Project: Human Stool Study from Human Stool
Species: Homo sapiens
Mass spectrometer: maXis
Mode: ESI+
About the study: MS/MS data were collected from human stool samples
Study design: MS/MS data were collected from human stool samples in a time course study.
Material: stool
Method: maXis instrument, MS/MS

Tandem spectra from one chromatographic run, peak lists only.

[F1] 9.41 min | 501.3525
LARGE: m/z 501.352
MEDIUM: m/z 111.980,119.091,122.075,123.121,140.892,164.930,166.052,215.184,228.064,229.127,238.083,256.102,265.265,284.945,288.165,329.202,338.127,344.671,350.203,351.219,361.202,368.217,386.237,394.272,438.251,475.340,480.261

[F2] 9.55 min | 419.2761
LARGE: m/z 419.273
MEDIUM: m/z 109.098,132.978,137.058,138.066,140.023,147.118,149.007,149.094,152.887,161.133,163.076,167.015,176.119,178.087,196.899,203.099,221.059,273.063,313.202,317.118,330.217,331.229,341.249,346.975,399.086,401.284,402.254

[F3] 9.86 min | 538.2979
LARGE: m/z 501.276,502.273,519.284,520.289
MEDIUM: m/z 121.063,122.065,149.143,159.114,231.206,239.161,256.950,261.112,276.073,345.195,354.936,356.346,366.111,400.891,417.261,430.265,437.182,473.282,495.342,501.342,502.365,502.411,521.289,538.297

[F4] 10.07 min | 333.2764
LARGE: m/z 108.045,136.040,318.205
MEDIUM: m/z 95.086,109.102,110.059,129.073,138.054,154.051,164.033,183.174,192.062,234.114,292.225
SMALL: m/z 82.072,108.094,109.051,110.091,123.116,135.963,163.143,177.125,182.923,194.910,229.164,251.133,262.152,317.150

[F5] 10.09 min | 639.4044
LARGE: m/z 639.406
MEDIUM: m/z 191.137,301.143,319.224,327.229,329.205,337.213,341.204,363.212,365.134,477.227
SMALL: m/z 221.132,243.007,250.973,257.227,287.140,313.205,335.165,336.036,336.219,350.698,393.203,480.572,481.126,499.697,553.291,575.402,631.072

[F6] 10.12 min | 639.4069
LARGE: m/z 639.407
MEDIUM: m/z 138.064,142.061,145.109,146.126,225.036,234.950,245.081,301.140,313.265,319.229,320.240,327.175,327.233,328.228,336.211,341.164,341.247,343.219,344.277,345.242,363.212,364.215,375.254,437.220,453.318,565.149,637.308

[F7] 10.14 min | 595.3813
LARGE: m/z 301.143,319.223,595.381
MEDIUM: m/z 111.042,119.088,230.164,280.221,302.143,315.198,317.204,318.195,320.230,517.387
SMALL: m/z 91.063,126.050,148.002,155.080,163.110,177.117,220.063,251.083,284.151,285.261,290.190,300.104,453.299,469.228,519.403

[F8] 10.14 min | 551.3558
LARGE: m/z 551.357
MEDIUM: m/z 287.144,465.237,533.307
SMALL: m/z 111.048,140.089,148.038,161.055,163.141,173.101,215.092,267.176,301.132,320.226,363.144,380.319,383.162,409.731,413.213,425.220,428.362,431.214,449.224,479.280,507.244,513.265,524.237,549.362

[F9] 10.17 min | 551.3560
LARGE: m/z 551.356
MEDIUM: m/z 103.056,140.084,166.056,171.015,301.150,319.260,365.165,413.222,420.088,423.301,437.203,451.210,465.233,466.257,473.342,508.001,509.258,510.271,512.336,515.280,525.278,526.294,531.296,535.271,536.273,549.262
SMALL: m/z 549.296

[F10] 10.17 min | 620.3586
LARGE: m/z 300.124,319.222,327.228,540.009,602.342,620.354
MEDIUM: m/z 167.999,177.163,187.144,201.165,301.140,307.216,313.225,320.226,321.236,323.195,331.959,341.205,369.183,370.199,393.973,413.974,455.984,477.985,540.345,558.017,558.359,603.359

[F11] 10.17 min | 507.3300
LARGE: m/z 507.330
MEDIUM: m/z 330.241,348.252,493.277,505.343
SMALL: m/z 109.101,147.118,153.101,155.067,161.131,163.151,171.063,195.008,199.154,231.166,243.115,297.259,339.289,339.346,341.283,349.253,350.262,386.238,421.223,422.234,471.211,475.250,494.326

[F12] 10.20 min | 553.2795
LARGE: m/z 551.354,553.280
MEDIUM: m/z 133.089,177.112,327.228,336.178,465.230,481.257,509.250,510.254,525.285,551.118,551.264
SMALL: m/z 159.114,191.142,205.829,213.172,236.098,284.107,318.210,334.213,392.313,425.196,439.038,453.261,468.364,494.328,512.296

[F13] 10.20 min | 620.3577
LARGE: m/z 319.225,320.228
MEDIUM: m/z 147.114,203.139,215.146,258.118,300.120,301.135,321.237,323.257,324.176,327.227,329.957,341.212,343.229,345.206,345.237,393.965,455.979,477.995,540.005,541.014,556.369,558.014,584.342,602.351,603.360,620.363

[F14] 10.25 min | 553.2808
LARGE: m/z 553.281
MEDIUM: m/z 481.256,509.257,510.264,525.280,533.297,535.265,551.355
SMALL: m/z 133.083,156.074,198.235,301.143,322.211,327.221,339.210,371.222,372.215,387.173,451.223,453.266,454.265,465.232,491.203,509.331,512.318,515.278,516.298,526.282

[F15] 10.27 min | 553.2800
LARGE: m/z 551.352,553.281
MEDIUM: m/z 149.131,415.222,435.218,465.227,467.239,509.258,510.258,515.289,533.303,534.304,535.281
SMALL: m/z 122.111,166.049,175.871,324.323,357.238,359.132,453.256,480.218,481.258,487.299,494.219,516.296,516.355,525.292,536.279

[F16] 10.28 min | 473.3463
LARGE: m/z 196.060,473.345
MEDIUM: m/z 98.987,136.137,137.094,144.060,153.044,155.011,160.043,165.091,178.051,183.012,191.114,197.065,203.061,203.174,210.963,235.065,250.790,252.039,269.222,326.137,339.225,353.197,375.238,391.778,449.215,471.349

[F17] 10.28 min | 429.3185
LARGE: m/z 429.319
MEDIUM: m/z 137.098,145.097,146.073,150.096,151.076,151.106,165.091,177.092,179.107,191.106,205.123,240.260,249.137,251.893,262.135,264.134,278.254,322.220,324.329,333.175,339.225,355.195,374.135,410.134
SMALL: m/z 133.103,165.020,393.373

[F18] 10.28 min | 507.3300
LARGE: m/z 330.240,348.251,507.328
MEDIUM: m/z 93.076,147.117,149.136,154.057,171.067,177.123,182.088,199.171,211.042,231.136,233.080,239.062,331.241,339.286,341.281,345.296,347.168,349.252,353.203,381.197,399.281,407.128,434.270,493.264,494.322

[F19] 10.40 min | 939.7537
LARGE: m/z 357.232,639.488,640.491
MEDIUM: m/z 339.222,358.234,375.242,641.492
SMALL: m/z 340.224

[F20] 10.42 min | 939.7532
LARGE: m/z 357.232,639.488,640.491
MEDIUM: m/z 339.220,358.235,375.242,641.497
SMALL: m/z 340.224,376.245

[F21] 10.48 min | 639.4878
LARGE: m/z 321.209,339.222,357.231,375.241,639.487
MEDIUM: m/z 322.213,323.256,336.218,337.224,337.270,340.224,341.207,343.221,358.235,376.249
SMALL: m/z 114.057,151.164,153.060,207.100,220.060,319.213,324.250,327.229,342.217,355.214,373.266,377.236,408.332

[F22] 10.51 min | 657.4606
LARGE: m/z 336.175,337.181,339.183,355.192,359.255
MEDIUM: m/z 170.994,174.990,185.009,199.026,215.057,241.073,252.083,266.094,271.085,289.096,299.119,335.166,338.184,340.187,341.181,354.191,356.195,357.194,358.195,373.194,375.193,655.452,657.463

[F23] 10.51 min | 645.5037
LARGE: m/z 345.238
MEDIUM: m/z 343.221,344.229,346.240
SMALL: m/z 323.255,325.208,340.224,347.249,361.223,362.209,643.468

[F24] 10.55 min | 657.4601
LARGE: m/z 299.116,336.177,337.183,339.181,355.192
MEDIUM: m/z 170.995,185.010,199.027,213.039,215.059,238.063,252.079,271.086,273.084,289.095,301.110,335.159,338.188,340.183,341.176,354.188,356.197,357.195,359.190,359.257,373.190,375.190,655.456

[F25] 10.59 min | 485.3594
LARGE: m/z 321.275,485.359
MEDIUM: m/z 313.279,322.278
SMALL: m/z 121.103,137.058,140.068,145.069,155.016,157.104,176.069,188.078,191.174,206.117,221.166,224.050,232.061,247.249,258.310,269.723,276.209,288.125,319.262,321.327,339.223,346.224,378.198,465.215

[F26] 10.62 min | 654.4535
LARGE: m/z 336.176,337.181,355.192
MEDIUM: m/z 185.010,199.027,203.020,210.034,238.068,252.080,259.062,265.089,266.099,270.090,271.085,289.091,299.113,334.161,335.169,338.185,339.183,351.250,353.186,354.190,356.196,357.191,371.187,373.193,375.193

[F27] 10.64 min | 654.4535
LARGE: m/z 336.177,337.181,339.184,355.191,371.188
MEDIUM: m/z 170.995,174.991,185.011,215.057,238.066,252.083,266.096,271.080,284.099,289.095,299.117,323.255,334.160,338.185,353.184,354.190,356.197,357.193,370.192,372.192,373.191,374.189,375.191

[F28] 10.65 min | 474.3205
LARGE: m/z 160.039,178.050,196.060
MEDIUM: m/z 132.045,134.061,153.043,197.063
SMALL: m/z 161.044,179.054,198.062

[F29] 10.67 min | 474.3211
LARGE: m/z 160.039,178.050,196.061
MEDIUM: m/z 132.045,134.060,153.042,179.053,197.064
SMALL: m/z 161.043

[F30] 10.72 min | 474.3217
LARGE: m/z 178.050,196.061
MEDIUM: m/z 132.045,134.061,160.040,179.052,197.064
SMALL: m/z 153.042,161.043

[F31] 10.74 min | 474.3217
LARGE: m/z 160.040,178.050,196.060
MEDIUM: m/z 132.046,134.061,197.063
SMALL: m/z 104.049,135.033,153.042,161.042,179.052

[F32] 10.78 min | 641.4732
LARGE: m/z 343.222
MEDIUM: m/z 321.240,341.205,344.226,345.231
SMALL: m/z 299.259,338.203,355.215,356.217

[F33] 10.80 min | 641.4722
LARGE: m/z 343.221
MEDIUM: m/z 321.237,344.225,345.232
SMALL: m/z 165.096,322.237,337.195,339.182,341.175,341.208,341.240,356.216,373.235,621.467

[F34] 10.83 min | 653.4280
LARGE: m/z 299.115,353.178,355.181,371.188,372.188,373.190,375.186,391.200,653.426
MEDIUM: m/z 169.055,173.006,185.017,187.022,215.056,217.055,233.068,271.085,273.078,321.241,327.227,335.163,350.153,352.172,354.182,357.165,370.189,374.193,392.200

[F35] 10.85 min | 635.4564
LARGE: m/z 321.239,337.205,355.216,373.225,635.456
MEDIUM: m/z 121.087,129.071,132.015,164.117,212.051,322.237,327.223,328.231,328.273,334.245,335.132,335.205,335.247,336.210,336.264,338.213,339.192,341.206,355.288,356.219,365.165,370.186,374.219

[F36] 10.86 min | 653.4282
LARGE: m/z 215.059,353.177,355.179,371.187,372.191,373.187
MEDIUM: m/z 173.013,189.006,217.058,243.083,271.084,284.094,296.104,299.114,321.242,328.232,334.156,349.230,350.156,352.173,354.172,355.215,356.180,370.187,374.208,375.184,389.203,653.437

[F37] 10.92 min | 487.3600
LARGE: m/z 487.359
MEDIUM: m/z 135.044,137.143,161.101,163.044,166.048,185.132,213.168,245.231,281.257,285.110,310.312,321.278,327.335,350.185,355.214,387.091,390.264,448.144,469.335,484.353,485.360
SMALL: m/z 230.038,249.191,297.208,324.184,346.283,383.190

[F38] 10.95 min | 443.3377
LARGE: m/z 165.091,443.335
MEDIUM: m/z 107.057,137.098,149.094,155.102,161.135,166.093,166.135,167.990,195.105,205.124,314.250,343.216,355.209,373.223,413.187
SMALL: m/z 138.101,147.980,155.036,167.146,189.093,189.129,191.107,273.260,289.111,335.093,428.290

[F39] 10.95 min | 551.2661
LARGE: m/z 515.291,533.300,551.264
MEDIUM: m/z 95.086,123.112,135.077,137.092,147.115,226.105,261.260,322.235,324.187,337.205,355.221,423.249,435.205,449.234,450.231,452.251,460.016,463.225,465.258,495.284,516.288,523.278,524.276,533.005,535.305

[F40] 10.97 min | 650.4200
LARGE: m/z 215.056,271.082,321.240,352.170,353.178,355.179,370.188,371.186,372.193,373.188
MEDIUM: m/z 173.012,197.047,198.997,282.096,284.092,322.244,332.140,334.160,343.219,349.270,350.149,350.283,351.159,355.215,388.194,391.200,647.431,650.416

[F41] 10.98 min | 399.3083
LARGE: m/z 399.304
MEDIUM: m/z 100.972,104.073,137.058,144.982,147.118,165.109,167.033,170.997,173.033,184.998,186.026,187.005,201.023,202.119,204.021,205.017,229.137,248.169,256.110,273.075,288.098,300.109,337.201,343.220,355.219,374.227,374.423

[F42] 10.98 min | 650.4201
LARGE: m/z 321.240,322.241,350.264,352.174,353.179,370.188,371.191,373.190
MEDIUM: m/z 185.010,196.022,215.058,243.058,254.063,273.075,280.091,296.104,312.119,334.160,349.238,350.151,351.170,354.185,357.191,367.181,372.187,494.269,566.308,647.414

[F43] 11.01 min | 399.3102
LARGE: m/z 399.307
MEDIUM: m/z 53.990,133.001,137.058,144.005,149.138,151.077,155.993,157.975,160.994,167.034,170.000,171.051,184.054,205.017,210.045,216.058,217.077,257.228,270.117,271.210,282.084,321.231,326.985,353.231,354.012,355.209,373.223

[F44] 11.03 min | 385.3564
LARGE: m/z 385.356
MEDIUM: m/z 368.260
SMALL: m/z 109.138,135.045,136.039,145.078,150.098,159.011,160.102,165.096,169.016,173.107,174.113,203.109,213.162,225.131,230.888,288.972,292.191,314.081,327.233,329.238,343.228,355.222,361.841,369.257,371.264,383.344

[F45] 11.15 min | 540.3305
LARGE: m/z 151.075,521.300
MEDIUM: m/z 123.084,136.037,149.136,152.080,153.134,166.055,166.094,174.059,191.105,198.977,262.101,273.954,278.006,305.173,335.144,340.203,390.261,390.340,391.261,392.261,423.203,443.248,503.287,510.410,521.399,522.300

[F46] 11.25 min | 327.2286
LARGE: m/z 327.228
MEDIUM: m/z 100.954,116.973,124.127,128.988,135.123,141.100,147.082,150.137,151.076,156.121,156.887,165.022,175.149,179.141,181.164,184.961,189.003,195.118,215.152,215.884,239.017,253.096,267.158,285.141,303.182,305.993,322.811

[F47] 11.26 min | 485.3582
LARGE: m/z 485.359
MEDIUM: m/z 102.057,121.067,121.100,133.102,134.062,140.061,151.084,155.013,159.122,165.094,167.141,179.099,196.058,238.062,255.878,305.201,317.185,319.125,335.183,357.807,358.340,361.993,372.130,415.157,451.267,452.378,483.342

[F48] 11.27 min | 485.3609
LARGE: m/z 485.359
MEDIUM: m/z 103.058,135.120,144.086,175.152,178.098,185.140,196.065,197.100,215.135,227.134,233.172,235.210,257.161,270.112,278.221,278.981,285.165,311.073,321.272,329.210,337.196,351.270,357.323,414.052,427.224,465.348,483.414

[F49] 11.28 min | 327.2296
LARGE: m/z 327.229
MEDIUM: m/z 63.896,93.859,96.089,97.050,105.066,107.096,116.006,119.025,123.040,135.088,141.001,163.151,166.045,173.135,181.025,186.223,187.000,196.030,199.019,215.887,225.132,233.141,241.124,255.160,257.186,325.164,325.214

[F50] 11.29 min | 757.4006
LARGE: m/z 757.401
MEDIUM: m/z 109.103,265.075,289.074,294.906,301.222,325.086,330.047,332.000,335.125,339.140,357.146,368.924,370.721,372.173,378.044,385.036,432.210,441.248,441.320,442.245,448.089,477.318,480.202,487.083,597.263,721.618,755.436

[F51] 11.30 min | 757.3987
LARGE: m/z 757.400
MEDIUM: m/z 167.029,177.033,206.005,258.051,264.280,278.092,301.141,308.077,316.698,323.184,328.262,335.190,339.143,340.038,357.148,441.249,442.254,471.928,477.329,485.199,486.382,559.216,637.702,703.883,743.317,749.086,755.454
